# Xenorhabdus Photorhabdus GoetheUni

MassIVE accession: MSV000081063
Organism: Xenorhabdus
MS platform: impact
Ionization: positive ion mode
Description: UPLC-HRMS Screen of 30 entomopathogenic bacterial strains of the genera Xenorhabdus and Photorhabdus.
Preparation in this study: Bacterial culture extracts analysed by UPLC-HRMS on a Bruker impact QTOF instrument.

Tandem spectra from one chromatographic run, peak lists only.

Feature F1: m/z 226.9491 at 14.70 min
large (25-100%) | 224.237
medium (5-25%) | 95.084; 96.080; 144.080; 181.079; 225.240
small (0-5%) | 105.068; 111.097; 119.974; 169.031

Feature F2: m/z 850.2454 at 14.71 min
large (25-100%) | 223.064; 281.051; 355.070; 356.071; 371.101; 429.089
medium (5-25%) | 147.065; 149.044; 224.064; 226.951; 266.999; 282.050; 283.050; 285.009; 297.082; 298.083; 299.062; 341.018; 342.019; 343.016; 357.067; 359.029; 372.102; 373.099; 430.091; 445.120; 446.121; 503.107

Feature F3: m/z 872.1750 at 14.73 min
large (25-100%) | 226.951; 265.961; 872.180
medium (5-25%) | 107.965; 129.988; 158.963; 243.942; 294.937; 362.925; 401.936; 430.914; 469.925; 541.121
small (0-5%) | 327.003; 352.891; 462.866; 465.219; 537.913; 592.502

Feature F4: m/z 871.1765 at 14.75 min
large (25-100%) | 158.963; 226.951; 871.178
medium (5-25%) | 129.986; 141.112; 176.973; 184.888; 197.972; 210.218; 218.924; 243.941; 252.876; 265.965; 352.905; 362.926; 395.888; 430.914; 498.901; 591.504; 868.700
small (0-5%) | 107.963; 119.083; 133.083; 174.938; 359.061; 425.360; 464.885; 488.873

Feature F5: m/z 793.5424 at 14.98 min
large (25-100%) | 112.085; 119.084; 141.112
medium (5-25%) | 98.069; 133.064; 142.115; 239.236; 517.352; 560.394; 651.424; 694.467; 695.470
small (0-5%) | 385.294
